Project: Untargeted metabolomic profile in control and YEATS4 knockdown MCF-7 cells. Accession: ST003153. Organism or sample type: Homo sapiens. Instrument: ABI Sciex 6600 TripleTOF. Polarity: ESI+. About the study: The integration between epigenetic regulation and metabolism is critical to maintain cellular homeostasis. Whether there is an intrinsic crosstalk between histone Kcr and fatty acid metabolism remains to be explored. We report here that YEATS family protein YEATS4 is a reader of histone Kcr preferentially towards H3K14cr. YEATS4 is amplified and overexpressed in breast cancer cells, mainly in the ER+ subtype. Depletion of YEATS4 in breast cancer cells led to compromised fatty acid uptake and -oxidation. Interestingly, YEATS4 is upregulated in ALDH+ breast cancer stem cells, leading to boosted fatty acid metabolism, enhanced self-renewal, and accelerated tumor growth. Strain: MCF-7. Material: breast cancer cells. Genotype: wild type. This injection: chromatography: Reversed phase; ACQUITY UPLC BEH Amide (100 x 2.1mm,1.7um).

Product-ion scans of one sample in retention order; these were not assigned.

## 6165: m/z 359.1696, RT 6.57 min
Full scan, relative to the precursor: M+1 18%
70.0678 [100.0] 155.0891 [33.5] 127.0908 [8.3] 187.0756 [8.3] 84.0843 [4.2] 129.0709 [4.2] 141.0680 [4.2] 174.8177 [4.2] 181.0980 [4.2] 184.0718 [4.2] 205.0772 [4.2] 213.0936 [4.2] 226.1276 [4.2] 245.1161 [4.2]

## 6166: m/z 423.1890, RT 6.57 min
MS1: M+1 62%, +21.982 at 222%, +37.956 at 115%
70.0667 [100.0] 126.0583 [100.0] 148.0459 [50.0] 203.0756 [50.0] 284.1421 [50.0] 313.0197 [50.0] 52.9474 [25.0] 56.9164 [25.0] 84.0405 [25.0] 98.0403 [25.0] 106.0543 [25.0] 117.0681 [25.0] 138.0580 [25.0] 157.0625 [25.0]

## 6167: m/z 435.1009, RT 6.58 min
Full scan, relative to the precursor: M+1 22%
435.1017 [100.0] 348.0735 [22.9] 330.0715 [17.2] 391.0973 [11.5] 59.0458 [5.7] 71.9937 [5.7] 86.0637 [5.7] 89.0606 [5.7] 109.8624 [5.7] 112.1292 [5.7] 122.0513 [5.7] 149.0240 [5.7] 167.0860 [5.7] 169.1798 [5.7]

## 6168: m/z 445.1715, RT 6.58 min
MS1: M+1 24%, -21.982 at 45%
445.1733 [100.0] 129.1045 [66.7] 130.1060 [22.7] 143.0327 [22.7] 243.1004 [22.7] 325.1140 [22.7] 432.8620 [22.7] 70.0667 [15.1] 123.0547 [15.1] 131.1452 [15.1] 153.8646 [15.1] 200.1383 [15.1] 247.0363 [15.1] 298.3152 [15.1]

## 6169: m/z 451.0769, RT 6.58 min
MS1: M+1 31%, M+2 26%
85.1145 [100.0] 445.1733 [100.0] 62.9886 [50.0] 70.0643 [50.0] 116.0727 [50.0] 167.1914 [50.0] 169.1359 [50.0] 176.9013 [50.0] 198.9729 [50.0] 212.1571 [50.0] 226.8594 [50.0] 227.0351 [50.0] 239.1527 [50.0] 243.0982 [50.0]

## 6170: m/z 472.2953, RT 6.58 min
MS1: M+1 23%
472.2938 [100.0] 262.1485 [77.6] 129.1077 [69.5] 226.1276 [48.7] 183.1558 [39.7] 244.1358 [31.7] 326.1867 [24.0] 70.0655 [19.2] 344.2065 [14.4] 375.2469 [14.4] 86.0989 [9.6] 130.0900 [9.6] 147.1189 [9.6] 184.1118 [9.6]

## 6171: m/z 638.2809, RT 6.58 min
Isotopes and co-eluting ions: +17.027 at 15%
638.2781 [100.0] 330.0894 [31.6] 472.3060 [12.9] 70.0643 [8.6] 211.1512 [8.6] 226.1276 [8.6] 262.1394 [8.6] 331.0885 [8.6] 64.9839 [4.3] 110.8649 [4.3] 129.1172 [4.3] 150.9361 [4.3] 173.0921 [4.3] 183.1596 [4.3]

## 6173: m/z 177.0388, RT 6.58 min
71.0713 [100.0] 70.0678 [63.8] 85.0445 [21.1] 74.0255 [16.9] 114.0782 [16.9] 58.9962 [8.5] 68.0533 [8.5] 88.0449 [8.5] 134.1054 [8.5] 43.0185 [4.2] 46.0301 [4.2] 55.0187 [4.2] 60.0555 [4.2] 61.0353 [4.2]

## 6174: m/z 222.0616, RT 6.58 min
98.9790 [100.0] 70.0678 [5.8] 71.0702 [5.8] 88.0199 [5.8] 160.1048 [5.8] 46.0663 [2.9] 54.9895 [2.9] 58.0672 [2.9] 58.9929 [2.9] 71.9591 [2.9] 74.0327 [2.9] 76.0205 [2.9] 85.0368 [2.9] 87.0692 [2.9]

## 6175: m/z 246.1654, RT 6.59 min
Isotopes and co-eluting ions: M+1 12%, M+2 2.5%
70.0655 [100.0] 175.1263 [17.3] 116.0712 [17.1] 60.0555 [16.6] 158.0963 [11.2] 44.0514 [8.3] 112.0905 [5.6] 115.0891 [5.6] 71.0713 [4.5] 72.0832 [4.5] 114.1082 [4.5] 130.0996 [4.5] 186.1292 [4.5] 98.0597 [3.4]

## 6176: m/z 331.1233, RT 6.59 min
226.0769 [100.0] 331.1192 [58.0] 128.0352 [48.9] 286.0975 [35.6] 287.1325 [27.4] 138.0596 [19.2] 314.0648 [19.2] 98.9888 [15.4] 144.0699 [15.4] 156.0795 [15.4] 175.1245 [15.4] 269.1230 [15.4] 70.0678 [11.5] 110.0746 [11.5]

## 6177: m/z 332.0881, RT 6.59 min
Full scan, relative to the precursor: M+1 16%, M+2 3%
136.0655 [100.0] 81.0351 [23.0] 70.0655 [2.7] 226.0748 [2.0] 287.0682 [2.0]
